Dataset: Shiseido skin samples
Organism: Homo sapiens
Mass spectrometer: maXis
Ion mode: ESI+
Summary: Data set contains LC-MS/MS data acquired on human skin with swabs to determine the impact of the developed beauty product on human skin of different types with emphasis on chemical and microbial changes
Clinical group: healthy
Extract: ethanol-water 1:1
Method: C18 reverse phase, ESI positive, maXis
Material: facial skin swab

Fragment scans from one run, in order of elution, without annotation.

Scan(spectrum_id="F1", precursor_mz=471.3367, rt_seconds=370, peaks={95.084: 0.35, 123.121: 0.21, 156.073: 0.21, 163.149: 0.20, 183.178: 0.19, 194.006: 0.20, 211.136: 0.21, 217.155: 0.24, 227.198: 1.00, 263.163: 0.35, 277.214: 0.19, 317.212: 0.36, 318.218: 0.21, 362.830: 0.33, 390.322: 0.22, 407.328: 0.20, 461.047: 0.21, 469.151: 0.23})

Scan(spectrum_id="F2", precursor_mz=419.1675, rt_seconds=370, peaks={89.085: 0.18, 183.171: 0.20, 227.197: 0.19, 277.003: 0.20, 278.004: 0.16, 299.112: 0.19, 341.262: 1.00, 342.270: 0.28, 359.260: 0.20, 361.107: 0.20, 365.148: 0.49, 368.138: 0.17, 381.192: 0.17, 383.160: 0.51, 397.158: 0.16, 401.165: 0.70, 402.177: 0.17, 406.293: 0.17})

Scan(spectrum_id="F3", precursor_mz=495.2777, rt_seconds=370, peaks={89.061: 0.27, 182.070: 0.12, 196.077: 0.17, 227.193: 0.14, 228.204: 0.14, 233.085: 0.15, 277.141: 0.29, 279.870: 0.12, 330.890: 0.15, 351.120: 0.26, 355.317: 0.12, 377.194: 0.16, 380.217: 0.15, 401.158: 0.12, 437.189: 0.16, 455.221: 0.30, 493.324: 0.26, 495.285: 1.00})

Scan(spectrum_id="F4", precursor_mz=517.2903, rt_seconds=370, peaks={171.088: 0.19, 177.114: 0.17, 227.201: 0.32, 229.210: 0.20, 251.076: 0.34, 298.089: 0.19, 319.961: 0.23, 325.053: 0.19, 357.165: 0.19, 366.880: 0.18, 459.238: 0.20, 489.824: 0.20, 505.205: 0.25, 507.494: 1.00, 514.969: 0.18, 515.302: 0.24, 515.366: 0.18, 517.296: 0.96})

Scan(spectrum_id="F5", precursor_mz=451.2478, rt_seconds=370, peaks={133.088: 0.12, 165.164: 0.17, 184.080: 0.14, 225.002: 0.11, 227.201: 1.00, 251.079: 0.11, 345.232: 0.15, 348.178: 0.13, 349.170: 0.15, 353.157: 0.20, 391.375: 0.17, 397.257: 0.13, 409.139: 0.13, 418.278: 0.18, 427.017: 0.12, 440.202: 0.21, 448.757: 0.32, 449.256: 0.13})

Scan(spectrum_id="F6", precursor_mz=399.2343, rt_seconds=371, peaks={151.090: 0.33, 233.190: 0.28, 248.873: 0.39, 259.004: 0.32, 263.247: 0.32, 283.256: 1.00, 296.869: 0.27, 302.903: 0.55, 319.286: 0.67, 339.146: 0.45, 358.888: 0.25, 362.367: 0.55, 366.019: 0.28, 374.151: 0.54, 381.154: 0.39, 387.016: 0.35, 392.159: 0.29, 399.234: 0.29})

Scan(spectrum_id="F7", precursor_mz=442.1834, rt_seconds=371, peaks={95.086: 0.19, 133.089: 0.22, 195.120: 0.25, 221.933: 0.19, 222.974: 0.21, 227.210: 0.21, 240.991: 0.28, 253.141: 0.19, 277.093: 0.23, 363.314: 0.76, 365.147: 0.31, 381.272: 0.64, 403.162: 0.31, 419.175: 0.57, 420.181: 0.26, 437.185: 1.00, 440.174: 0.35, 442.187: 0.65})

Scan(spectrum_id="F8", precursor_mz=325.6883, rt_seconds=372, peaks={83.088: 0.41, 107.088: 0.66, 113.960: 1.00, 156.171: 0.50, 189.161: 0.90, 191.181: 0.77, 232.144: 0.49, 250.159: 0.52, 265.252: 0.34, 281.152: 0.37, 284.163: 0.42, 290.167: 0.52, 294.175: 0.49, 302.719: 0.57, 302.814: 0.44, 306.157: 0.48, 311.682: 0.70, 314.688: 0.39})

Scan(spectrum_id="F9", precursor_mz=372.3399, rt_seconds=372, peaks={162.971: 0.01, 164.209: 0.02, 192.951: 0.02, 216.863: 0.01, 283.125: 0.02, 283.261: 1.00, 284.266: 0.15, 284.314: 0.02, 285.269: 0.02, 324.318: 0.02, 337.310: 0.02, 344.885: 0.02, 350.134: 0.02, 353.168: 0.02, 354.154: 0.02, 355.148: 0.01, 355.208: 0.02, 356.217: 0.02})

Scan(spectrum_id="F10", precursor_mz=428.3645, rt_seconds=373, peaks={123.115: 0.03, 135.116: 0.03, 146.119: 0.03, 175.152: 0.03, 237.087: 0.03, 268.016: 0.03, 287.184: 0.03, 309.278: 1.00, 310.279: 0.18, 337.149: 0.03, 340.895: 0.03, 355.228: 0.03, 369.159: 0.06, 371.165: 0.02, 371.880: 0.02, 387.169: 0.03, 410.188: 0.03, 412.227: 0.03})

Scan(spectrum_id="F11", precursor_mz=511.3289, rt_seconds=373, peaks={237.076: 0.09, 323.654: 0.11, 361.208: 0.15, 364.280: 0.10, 431.239: 0.10, 442.270: 0.12, 446.856: 0.10, 474.159: 0.09, 479.883: 0.11, 493.333: 0.30, 494.334: 0.14, 498.499: 0.21, 498.539: 0.12, 500.091: 0.10, 501.748: 0.10, 507.496: 0.27, 509.419: 0.10, 511.333: 1.00})

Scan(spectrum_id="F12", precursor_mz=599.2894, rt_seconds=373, peaks={133.083: 0.07, 257.040: 0.19, 258.045: 0.15, 259.056: 1.00, 260.061: 0.33, 261.066: 0.07, 309.274: 0.12, 371.225: 0.08, 381.162: 0.26, 382.169: 0.13, 383.175: 0.24, 391.111: 0.07, 401.191: 0.09, 407.108: 0.08, 451.251: 0.11, 471.699: 0.07, 497.072: 0.08, 531.242: 0.29})

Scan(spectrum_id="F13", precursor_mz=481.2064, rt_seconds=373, peaks={195.038: 0.11, 203.947: 0.07, 227.197: 0.15, 228.211: 0.10, 262.173: 0.08, 275.198: 0.08, 318.984: 0.11, 321.677: 0.11, 331.208: 0.07, 339.153: 0.08, 357.801: 0.12, 371.129: 0.08, 375.246: 0.13, 420.264: 0.10, 440.345: 0.09, 450.756: 0.10, 464.749: 0.08, 481.212: 1.00})

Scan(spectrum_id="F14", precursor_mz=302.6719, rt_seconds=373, peaks={233.122: 0.11, 237.091: 0.22, 237.963: 0.26, 241.157: 0.27, 250.984: 0.32, 256.952: 0.18, 301.137: 1.00})

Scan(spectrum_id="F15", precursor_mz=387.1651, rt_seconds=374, peaks={129.066: 0.12, 136.920: 0.29, 154.927: 0.10, 172.937: 0.11, 271.893: 0.12, 308.906: 0.12, 310.909: 0.12, 333.140: 0.08, 334.858: 0.10, 351.149: 0.23, 352.889: 0.11, 358.363: 0.10, 366.936: 0.14, 369.161: 1.00, 369.408: 0.14, 369.878: 0.09, 370.154: 0.20, 371.147: 0.17})

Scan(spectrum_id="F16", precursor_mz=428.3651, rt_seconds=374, peaks={113.963: 0.02, 175.149: 0.02, 227.197: 0.10, 233.066: 0.02, 309.277: 0.79, 310.278: 0.12, 340.895: 0.03, 351.145: 0.02, 356.881: 0.03, 357.198: 0.03, 371.170: 0.03, 392.342: 0.02, 397.012: 0.02, 410.194: 0.03, 411.193: 0.03, 426.134: 0.04, 426.291: 0.09, 428.371: 1.00})

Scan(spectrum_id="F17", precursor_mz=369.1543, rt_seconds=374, peaks={106.049: 0.21, 133.065: 0.17, 136.913: 0.17, 154.929: 0.27, 184.939: 0.17, 190.952: 0.50, 208.962: 0.17, 283.260: 0.81, 283.317: 0.13, 284.258: 0.19, 291.091: 0.13, 305.041: 0.16, 307.216: 0.11, 345.219: 0.10, 349.013: 0.13, 351.149: 0.18, 367.368: 0.12, 369.159: 1.00})

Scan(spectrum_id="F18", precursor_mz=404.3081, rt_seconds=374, peaks={95.085: 0.06, 158.118: 0.16, 223.109: 0.11, 240.153: 0.07, 252.131: 0.07, 254.170: 0.07, 268.194: 0.07, 280.184: 0.12, 292.235: 0.06, 294.207: 0.07, 319.852: 0.08, 322.253: 0.06, 336.258: 0.15, 369.153: 0.06, 380.247: 0.06, 387.171: 0.08, 402.359: 0.06, 404.313: 1.00})

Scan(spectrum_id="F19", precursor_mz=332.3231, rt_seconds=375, peaks={91.053: 0.31, 118.057: 0.08, 187.011: 0.21, 240.263: 1.00, 256.069: 0.18, 266.894: 0.36, 275.158: 0.18, 295.981: 0.15, 296.921: 0.18, 301.036: 0.14})

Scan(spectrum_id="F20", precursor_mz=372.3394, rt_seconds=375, peaks={85.100: 0.02, 95.083: 0.02, 156.926: 0.02, 183.178: 0.02, 203.913: 0.01, 218.016: 0.02, 231.095: 0.02, 283.202: 0.02, 283.261: 1.00, 283.323: 0.03, 284.265: 0.20, 321.064: 0.02, 328.286: 0.01, 354.227: 0.01, 362.285: 0.01, 362.376: 0.02, 366.355: 0.02, 370.167: 0.05})

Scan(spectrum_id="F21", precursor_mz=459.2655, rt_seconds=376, peaks={219.064: 0.21, 233.081: 0.64, 273.182: 0.08, 275.127: 0.66, 276.129: 0.18, 317.139: 0.57, 318.142: 0.20, 331.197: 0.08, 335.149: 1.00, 336.149: 0.28, 358.218: 0.08, 373.216: 0.10, 391.206: 0.38, 392.217: 0.18, 401.173: 0.10, 402.491: 0.08, 419.168: 0.17, 457.399: 0.08})

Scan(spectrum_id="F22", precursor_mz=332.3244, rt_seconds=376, peaks={91.044: 0.04, 240.270: 0.07, 241.262: 0.05, 291.151: 0.04, 292.905: 0.06, 293.161: 0.03, 332.329: 1.00})

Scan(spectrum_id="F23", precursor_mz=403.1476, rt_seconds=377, peaks={199.069: 0.08, 202.080: 0.05, 222.965: 0.06, 244.078: 0.05, 249.045: 0.05, 253.053: 0.06, 254.172: 0.05, 258.991: 0.06, 272.131: 0.05, 283.266: 0.09, 305.041: 0.06, 317.115: 0.07, 317.204: 0.05, 329.079: 0.07, 347.093: 0.19, 349.108: 0.06, 357.216: 0.06, 403.152: 1.00})

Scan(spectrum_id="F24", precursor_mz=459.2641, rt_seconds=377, peaks={233.074: 0.20, 267.849: 0.12, 273.108: 0.13, 275.125: 0.65, 276.130: 0.26, 302.312: 0.12, 317.138: 1.00, 317.180: 0.17, 335.146: 0.79, 337.159: 0.12, 348.962: 0.13, 360.362: 0.13, 369.868: 0.13, 373.199: 0.19, 391.209: 0.60, 417.851: 0.17, 429.380: 0.20, 442.191: 0.27})

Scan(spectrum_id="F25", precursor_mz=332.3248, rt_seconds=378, peaks={91.053: 0.09, 113.080: 0.06, 176.143: 0.07, 240.268: 0.22, 251.846: 0.10, 271.004: 0.07, 275.130: 0.06, 281.897: 0.08, 284.886: 0.03, 291.048: 0.03, 293.045: 0.03, 293.901: 0.07, 310.916: 0.05, 313.290: 0.11, 314.906: 0.03, 318.731: 0.06, 332.328: 1.00})

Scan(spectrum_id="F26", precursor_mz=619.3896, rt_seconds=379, peaks={113.131: 0.89, 118.092: 0.77, 187.080: 0.87, 227.208: 0.79, 287.140: 0.61, 326.273: 0.64, 329.678: 1.00, 339.865: 0.74, 349.184: 0.63, 394.172: 0.65, 400.196: 0.64, 400.762: 0.69, 429.331: 0.73, 435.229: 0.85, 438.338: 0.95, 479.819: 0.76, 541.003: 0.75, 617.364: 0.99})

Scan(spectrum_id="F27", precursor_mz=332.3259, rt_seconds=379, peaks={95.082: 0.10, 123.077: 0.12, 212.838: 0.05, 214.923: 0.08, 240.268: 0.44, 241.269: 0.18, 253.018: 0.07, 271.119: 0.07, 279.234: 0.03, 302.902: 0.08, 313.195: 0.07, 324.699: 0.08, 332.329: 1.00})

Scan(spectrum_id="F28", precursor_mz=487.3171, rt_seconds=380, peaks={241.039: 0.08, 298.761: 0.08, 307.251: 0.09, 367.181: 0.10, 389.167: 0.10, 391.188: 0.11, 392.821: 0.10, 419.215: 0.07, 431.123: 0.07, 449.177: 0.10, 451.249: 0.08, 466.381: 0.07, 467.021: 0.07, 484.838: 0.09, 485.204: 0.08, 485.289: 0.23, 485.521: 0.12, 487.320: 1.00})

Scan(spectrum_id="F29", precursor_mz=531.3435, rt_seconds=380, peaks={178.117: 0.36, 293.146: 0.35, 314.950: 0.36, 351.136: 0.33, 354.009: 0.41, 359.865: 0.55, 362.195: 0.35, 397.975: 0.34, 442.250: 0.34, 447.746: 0.29, 451.358: 0.40, 452.254: 0.31, 468.317: 0.39, 493.562: 0.28, 498.515: 0.30, 516.510: 0.33, 524.975: 0.34, 531.351: 1.00})

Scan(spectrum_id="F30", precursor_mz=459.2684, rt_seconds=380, peaks={177.063: 0.13, 219.072: 0.15, 233.081: 0.59, 275.128: 0.87, 276.126: 0.19, 309.287: 0.16, 317.138: 0.83, 318.143: 0.17, 329.177: 0.18, 335.147: 1.00, 336.151: 0.20, 371.186: 0.13, 373.190: 0.15, 391.130: 0.13, 391.202: 0.13, 402.171: 0.14, 419.191: 0.13, 437.186: 0.17})

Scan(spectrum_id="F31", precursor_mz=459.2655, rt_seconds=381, peaks={177.015: 0.06, 195.032: 0.04, 233.079: 0.07, 234.084: 0.05, 275.126: 0.37, 276.127: 0.06, 309.277: 0.04, 317.135: 0.74, 318.144: 0.04, 335.148: 1.00, 336.151: 0.12, 371.188: 0.04, 373.198: 0.11, 387.837: 0.05, 389.187: 0.05, 391.210: 0.27, 392.214: 0.09, 459.265: 0.05})

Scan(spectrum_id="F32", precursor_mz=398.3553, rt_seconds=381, peaks={265.883: 0.04, 271.180: 0.03, 274.891: 0.06, 292.898: 0.04, 297.169: 0.05, 309.234: 0.04, 309.279: 0.62, 310.282: 0.17, 320.871: 0.05, 353.183: 0.03, 354.203: 0.04, 362.202: 0.05, 369.665: 0.05, 378.378: 0.04, 389.801: 0.04, 391.366: 0.06, 396.277: 0.04, 398.360: 1.00})

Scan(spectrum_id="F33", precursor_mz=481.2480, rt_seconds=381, peaks={255.880: 0.33, 287.136: 0.44, 297.157: 0.36, 302.077: 0.32, 337.671: 0.31, 340.217: 0.32, 353.173: 0.65, 365.427: 0.36, 369.127: 1.00, 387.143: 0.28, 395.190: 0.32, 397.245: 0.28, 408.334: 0.29, 413.190: 0.70, 414.193: 0.45, 419.256: 0.33, 466.831: 0.46, 473.768: 0.40})

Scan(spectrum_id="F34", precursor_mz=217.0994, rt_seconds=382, peaks={162.091: 0.26, 174.971: 0.20, 201.174: 0.21, 217.102: 1.00})

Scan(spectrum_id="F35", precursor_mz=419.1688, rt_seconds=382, peaks={209.060: 0.25, 225.076: 0.27, 278.016: 0.27, 297.274: 0.48, 303.366: 0.30, 310.105: 0.26, 330.374: 0.36, 330.885: 0.31, 361.340: 0.27, 370.377: 0.30, 383.167: 0.42, 401.160: 0.43, 402.163: 0.44, 403.149: 1.00, 404.161: 0.35, 405.167: 0.25, 411.846: 0.33, 417.201: 0.33})

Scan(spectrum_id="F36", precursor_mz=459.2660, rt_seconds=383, peaks={177.114: 0.05, 195.019: 0.06, 233.080: 0.37, 275.127: 0.78, 276.131: 0.12, 277.143: 0.06, 315.162: 0.06, 317.136: 0.65, 318.143: 0.23, 324.169: 0.05, 327.813: 0.05, 329.179: 0.07, 331.189: 0.10, 335.149: 1.00, 336.155: 0.21, 391.211: 0.20, 392.204: 0.08, 439.746: 0.05})

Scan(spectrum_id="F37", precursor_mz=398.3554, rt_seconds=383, peaks={101.069: 0.04, 141.037: 0.03, 212.233: 0.04, 265.888: 0.03, 294.142: 0.04, 306.790: 0.03, 309.277: 1.00, 310.282: 0.27, 317.011: 0.03, 323.954: 0.04, 331.214: 0.03, 341.282: 0.03, 363.301: 0.07, 371.924: 0.03, 375.240: 0.04, 381.314: 0.03, 385.875: 0.04, 387.965: 0.03})

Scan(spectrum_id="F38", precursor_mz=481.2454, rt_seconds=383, peaks={89.061: 0.36, 117.070: 0.31, 147.131: 0.26, 240.230: 0.36, 297.107: 0.37, 351.891: 0.32, 353.172: 1.00, 369.123: 0.25, 378.833: 0.38, 412.182: 0.40, 413.187: 0.81, 414.214: 0.28, 420.314: 0.34, 432.034: 0.38, 436.338: 0.26, 456.731: 0.44, 471.315: 0.36, 479.426: 0.33})

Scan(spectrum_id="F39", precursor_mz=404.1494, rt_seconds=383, peaks={171.041: 0.14, 224.093: 0.09, 246.062: 0.06, 251.101: 0.08, 258.102: 0.07, 263.105: 0.07, 272.121: 0.07, 291.097: 0.09, 293.049: 0.12, 305.036: 0.15, 329.083: 0.09, 347.091: 1.00, 348.091: 0.31, 349.095: 0.07, 361.146: 0.08, 387.155: 0.22, 388.162: 0.10, 402.349: 0.09})

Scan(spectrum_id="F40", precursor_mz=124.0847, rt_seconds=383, peaks={84.985: 0.25, 124.087: 1.00})

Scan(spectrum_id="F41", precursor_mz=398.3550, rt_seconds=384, peaks={153.091: 0.04, 162.017: 0.04, 172.939: 0.05, 199.136: 0.06, 239.150: 0.07, 270.827: 0.06, 309.279: 0.96, 310.281: 0.27, 311.284: 0.07, 311.333: 0.06, 314.841: 0.04, 341.116: 0.06, 363.320: 0.04, 365.695: 0.06, 368.953: 0.05, 376.994: 0.06, 379.233: 0.07, 398.360: 1.00})

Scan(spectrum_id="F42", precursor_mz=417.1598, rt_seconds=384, peaks={163.148: 0.09, 283.262: 0.09, 291.114: 0.08, 299.278: 0.08, 303.066: 0.14, 329.081: 0.18, 330.085: 0.08, 331.059: 0.30, 333.072: 0.11, 335.140: 0.08, 341.117: 0.10, 347.088: 0.13, 347.124: 0.10, 361.107: 1.00, 362.111: 0.27, 363.114: 0.09, 389.170: 0.23, 403.153: 0.28})

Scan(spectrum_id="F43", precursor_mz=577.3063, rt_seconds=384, peaks={177.025: 0.15, 221.083: 0.36, 247.063: 0.13, 253.045: 0.15, 289.142: 0.24, 309.111: 0.40, 310.124: 0.14, 351.119: 0.67, 352.128: 0.21, 361.792: 0.15, 366.089: 0.18, 369.132: 1.00, 370.135: 0.20, 371.145: 0.24, 409.853: 0.14, 432.336: 0.13, 491.245: 0.26, 509.254: 0.38})

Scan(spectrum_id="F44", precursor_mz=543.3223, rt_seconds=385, peaks={233.080: 0.17, 234.088: 0.10, 261.024: 0.09, 269.247: 0.08, 275.128: 0.76, 276.130: 0.09, 317.137: 0.54, 318.148: 0.08, 329.875: 0.09, 332.039: 0.08, 335.149: 1.00, 336.156: 0.15, 355.192: 0.08, 415.244: 0.14, 457.266: 0.16, 475.261: 0.14, 475.297: 0.11, 493.831: 0.10})

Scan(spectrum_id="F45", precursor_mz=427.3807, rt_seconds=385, peaks={127.140: 0.01, 233.066: 0.02, 265.251: 0.01, 309.282: 0.02, 311.281: 0.01, 324.324: 1.00, 325.330: 0.22, 331.878: 0.01, 341.999: 0.01, 361.846: 0.01, 413.905: 0.01, 425.136: 0.06, 427.387: 0.19})

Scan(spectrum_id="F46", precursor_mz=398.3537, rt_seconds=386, peaks={117.071: 0.08, 121.059: 0.04, 153.102: 0.09, 229.094: 0.05, 234.928: 0.06, 263.916: 0.07, 279.170: 0.04, 283.089: 0.07, 290.889: 0.06, 306.001: 0.05, 309.277: 1.00, 310.279: 0.20, 315.194: 0.04, 339.257: 0.07, 355.914: 0.04, 383.174: 0.06, 386.884: 0.05, 396.271: 0.05})

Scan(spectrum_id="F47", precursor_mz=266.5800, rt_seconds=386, peaks={124.038: 0.46, 186.136: 0.73, 212.036: 0.55, 224.117: 0.77, 245.948: 0.67, 246.075: 0.47, 252.037: 0.27, 255.074: 1.00, 262.115: 0.51})

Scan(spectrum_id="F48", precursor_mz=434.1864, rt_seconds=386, peaks={103.037: 0.09, 196.091: 0.09, 231.094: 0.08, 237.067: 0.16, 275.083: 0.09, 305.097: 0.08, 329.085: 0.14, 332.049: 0.08, 340.811: 0.09, 344.132: 0.07, 361.108: 0.26, 362.106: 0.16, 387.151: 0.08, 399.157: 0.13, 417.167: 1.00, 418.176: 0.35, 421.112: 0.07, 432.684: 0.07})

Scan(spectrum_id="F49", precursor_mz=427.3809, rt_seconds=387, peaks={324.325: 1.00, 325.327: 0.21, 326.333: 0.01, 425.184: 0.01})

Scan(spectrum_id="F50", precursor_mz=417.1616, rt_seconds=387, peaks={269.128: 0.29, 277.081: 0.27, 283.264: 0.71, 284.266: 0.43, 291.067: 0.25, 299.283: 0.23, 329.080: 0.57, 331.060: 0.84, 332.097: 0.22, 344.807: 0.24, 353.116: 0.28, 361.104: 1.00, 362.108: 0.52, 365.149: 0.32, 374.145: 0.24, 385.140: 0.30, 408.792: 0.24, 415.230: 0.25})

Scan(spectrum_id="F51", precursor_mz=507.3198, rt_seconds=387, peaks={89.059: 0.09, 213.158: 0.03, 274.808: 0.03, 298.171: 0.05, 307.839: 0.05, 331.803: 0.04, 344.191: 0.05, 370.802: 0.03, 378.901: 0.03, 382.828: 0.03, 403.209: 0.04, 451.492: 0.05, 477.346: 0.04, 488.860: 0.03, 490.378: 0.04, 496.466: 0.04, 498.681: 0.06, 507.327: 1.00})

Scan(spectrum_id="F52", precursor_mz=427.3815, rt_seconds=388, peaks={256.900: 0.01, 270.912: 0.01, 324.324: 1.00, 325.327: 0.26, 326.335: 0.02, 399.034: 0.01, 412.480: 0.01, 425.151: 0.01, 427.387: 0.38})

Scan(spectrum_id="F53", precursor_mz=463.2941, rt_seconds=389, peaks={89.060: 1.00, 177.132: 0.56, 205.088: 0.80, 219.123: 0.58, 229.010: 0.68, 294.205: 0.93, 327.102: 0.70, 352.141: 0.65, 377.214: 0.70, 383.227: 0.78, 393.194: 0.78, 393.919: 0.81, 395.194: 0.71, 411.494: 0.66, 416.843: 0.56, 419.236: 0.61, 443.280: 0.89, 457.309: 0.65})

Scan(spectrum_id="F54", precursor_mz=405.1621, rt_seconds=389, peaks={151.113: 0.11, 176.066: 0.15, 250.949: 0.16, 282.198: 0.08, 290.958: 0.17, 311.136: 0.10, 341.229: 0.13, 343.092: 0.11, 348.209: 0.19, 359.245: 0.08, 368.867: 0.11, 368.885: 0.11, 387.163: 0.09, 387.198: 0.06, 388.157: 0.19, 389.165: 0.15, 403.172: 0.08, 405.168: 1.00})

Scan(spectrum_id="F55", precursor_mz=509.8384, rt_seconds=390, peaks={89.059: 1.00, 103.073: 0.47, 133.085: 0.84, 175.107: 0.53, 177.107: 0.90, 228.206: 0.44, 239.181: 0.55, 257.263: 0.50, 262.116: 0.43, 272.194: 0.44, 306.157: 0.78, 333.200: 0.43, 435.230: 0.56, 485.250: 0.44, 498.494: 0.52, 501.332: 0.94, 507.319: 0.90, 507.494: 0.81})

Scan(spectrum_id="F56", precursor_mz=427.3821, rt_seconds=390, peaks={138.033: 0.07, 141.997: 0.05, 175.093: 0.04, 207.094: 0.05, 267.271: 0.05, 273.097: 0.05, 302.873: 0.06, 324.287: 0.04, 324.324: 1.00, 324.395: 0.05, 325.329: 0.13, 339.865: 0.09, 369.820: 0.05, 408.901: 0.04, 424.278: 0.04, 424.777: 0.06, 425.124: 0.04, 425.270: 0.04})

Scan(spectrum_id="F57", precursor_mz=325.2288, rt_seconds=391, peaks={186.219: 1.00, 207.174: 0.27, 226.061: 0.26, 255.115: 0.26, 263.232: 0.20, 283.151: 0.22, 314.904: 0.28, 323.263: 0.28})

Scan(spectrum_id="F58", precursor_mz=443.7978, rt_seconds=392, peaks={111.114: 0.31, 125.131: 0.40, 133.084: 1.00, 166.089: 0.33, 177.110: 0.96, 218.094: 0.57, 233.068: 0.44, 251.081: 0.45, 255.099: 0.34, 262.123: 0.37, 278.096: 0.30, 365.873: 0.34, 391.111: 0.29, 397.217: 0.29, 416.262: 0.29, 421.263: 0.31, 435.299: 0.87, 441.146: 0.32})

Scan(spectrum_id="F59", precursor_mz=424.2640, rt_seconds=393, peaks={151.113: 0.31, 166.088: 0.37, 233.067: 0.26, 266.998: 0.26, 268.169: 0.27, 273.165: 0.38, 277.090: 0.58, 283.168: 0.32, 283.906: 0.48, 324.322: 1.00, 344.951: 0.36, 364.677: 0.28, 383.020: 0.24, 385.187: 0.31, 414.196: 0.39, 420.208: 0.21, 421.251: 0.38, 421.770: 0.41})

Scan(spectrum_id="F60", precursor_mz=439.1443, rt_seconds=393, peaks={209.111: 0.06, 252.085: 0.03, 263.199: 0.04, 333.381: 0.08, 341.857: 0.01, 346.154: 0.02, 347.297: 0.07, 358.870: 0.04, 379.157: 0.09, 395.140: 0.03, 407.683: 0.05, 417.215: 0.07, 418.213: 0.04, 421.325: 0.04, 427.188: 0.04, 433.215: 0.07, 435.224: 0.07, 439.149: 1.00})

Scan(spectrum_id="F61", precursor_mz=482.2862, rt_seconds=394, peaks={103.077: 0.07, 109.106: 0.04, 173.101: 0.05, 183.036: 0.04, 225.182: 0.05, 227.200: 1.00, 228.199: 0.13, 235.071: 0.04, 281.901: 0.04, 285.038: 0.05, 355.169: 0.05, 378.221: 0.05, 380.227: 0.05, 399.305: 0.06, 422.029: 0.04, 433.181: 0.07, 449.813: 0.04, 479.302: 0.04})

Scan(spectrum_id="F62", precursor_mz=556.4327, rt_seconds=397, peaks={99.044: 0.15, 133.087: 0.96, 135.100: 0.17, 177.117: 0.38, 254.874: 0.14, 271.090: 0.14, 290.160: 0.13, 301.274: 0.13, 330.920: 0.13, 366.868: 0.15, 371.215: 0.24, 382.231: 0.13, 389.895: 0.16, 469.232: 0.14, 539.421: 1.00, 540.418: 0.25, 553.330: 0.15, 553.656: 0.13})

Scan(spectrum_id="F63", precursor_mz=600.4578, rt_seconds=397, peaks={89.057: 0.73, 215.125: 0.83, 215.175: 0.63, 223.151: 0.85, 245.072: 0.68, 259.082: 0.83, 295.272: 0.73, 308.259: 0.70, 320.132: 0.89, 342.195: 0.87, 361.210: 0.63, 399.185: 0.80, 404.785: 0.72, 534.333: 0.62, 566.653: 0.87, 583.426: 0.72, 589.959: 0.63, 598.466: 1.00})

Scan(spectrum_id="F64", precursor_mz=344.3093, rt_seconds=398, peaks={88.082: 0.06, 106.086: 0.90, 107.087: 0.05, 161.115: 0.05, 170.991: 0.04, 269.145: 0.06, 283.261: 0.30, 308.880: 0.04, 308.915: 0.09, 318.186: 0.05, 326.302: 0.04, 327.199: 0.11, 335.137: 0.05, 342.325: 0.05, 344.313: 1.00})

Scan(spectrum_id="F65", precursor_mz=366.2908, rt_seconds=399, peaks={109.108: 0.12, 147.117: 0.05, 207.053: 0.14, 233.069: 0.13, 282.837: 0.16, 305.257: 0.19, 305.856: 0.15, 314.126: 0.19, 322.125: 0.11, 324.336: 0.08, 328.862: 0.12, 335.028: 0.13, 356.239: 0.05, 364.254: 0.12, 366.295: 1.00})

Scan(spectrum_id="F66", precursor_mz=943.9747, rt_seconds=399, peaks={89.059: 0.60, 204.996: 0.81, 365.217: 0.59, 372.202: 0.58, 385.170: 0.59, 532.756: 0.56, 535.276: 1.00, 570.731: 0.64, 590.958: 0.58, 633.411: 0.63, 640.686: 0.87, 784.958: 0.51, 847.032: 0.56, 855.010: 0.63, 861.199: 0.79, 909.615: 0.51, 925.494: 0.95, 942.363: 0.53})

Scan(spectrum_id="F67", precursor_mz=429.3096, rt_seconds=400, peaks={112.085: 0.09, 188.026: 0.09, 211.101: 0.08, 311.290: 1.00, 312.305: 0.17, 319.245: 0.10, 324.317: 0.09, 360.862: 0.08, 363.333: 0.11, 372.001: 0.07, 381.193: 0.09, 394.255: 0.10, 395.189: 0.09, 398.439: 0.07, 404.846: 0.11, 405.175: 0.07, 407.022: 0.08, 427.375: 0.38})

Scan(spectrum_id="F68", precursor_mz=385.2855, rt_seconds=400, peaks={133.090: 0.06, 177.057: 0.09, 220.997: 0.11, 273.847: 0.09, 277.215: 0.04, 283.270: 0.11, 284.266: 0.06, 303.185: 0.06, 314.712: 0.08, 324.325: 0.05, 324.991: 0.02, 327.160: 0.04, 328.195: 0.06, 338.344: 0.09, 346.866: 0.07, 383.175: 0.14, 383.278: 0.09, 385.288: 1.00})

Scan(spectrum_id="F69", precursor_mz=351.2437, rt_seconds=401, peaks={98.041: 0.10, 115.074: 0.41, 140.151: 0.52, 146.111: 0.41, 242.871: 0.32, 247.105: 0.10, 271.057: 0.23, 289.143: 0.43, 332.271: 0.50, 338.895: 0.68, 349.184: 1.00})

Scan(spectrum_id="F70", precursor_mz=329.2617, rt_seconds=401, peaks={81.075: 0.25, 95.090: 0.32, 97.063: 0.31, 121.099: 0.26, 129.086: 0.25, 149.132: 0.30, 177.167: 0.32, 185.150: 0.27, 219.208: 0.52, 237.220: 0.87, 238.222: 0.40, 255.229: 0.68, 256.229: 0.24, 299.696: 0.27, 307.174: 0.37, 311.257: 0.87, 312.264: 0.23, 327.378: 1.00})

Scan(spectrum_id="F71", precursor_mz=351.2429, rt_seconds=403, peaks={94.077: 0.24, 117.095: 0.26, 217.203: 0.27, 219.127: 0.29, 244.906: 0.23, 245.111: 0.23, 275.189: 0.12, 275.808: 0.11, 313.208: 0.13, 321.878: 0.08, 323.393: 0.23, 324.886: 0.15, 333.296: 0.10, 335.199: 0.26, 348.876: 0.28, 349.183: 1.00, 349.276: 0.16})

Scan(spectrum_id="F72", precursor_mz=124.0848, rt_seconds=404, peaks={89.963: 0.12, 102.069: 0.03, 124.087: 1.00})

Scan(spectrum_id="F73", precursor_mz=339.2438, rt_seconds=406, peaks={131.003: 0.53, 185.025: 0.86, 191.108: 1.00, 193.053: 0.80, 194.907: 0.97, 227.012: 0.60, 229.095: 0.54, 252.271: 0.40, 281.247: 0.49, 316.058: 0.51, 324.739: 0.57, 327.155: 0.81, 337.235: 0.32})

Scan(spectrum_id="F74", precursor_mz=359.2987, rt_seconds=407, peaks={95.086: 0.19, 122.107: 0.10, 135.119: 0.12, 137.140: 0.11, 147.115: 0.19, 153.101: 0.20, 161.127: 0.12, 163.146: 0.25, 204.179: 0.19, 217.200: 0.13, 229.195: 0.15, 260.245: 0.12, 277.096: 0.10, 299.267: 0.17, 316.307: 0.12, 317.295: 0.14, 341.230: 0.14, 359.304: 1.00})
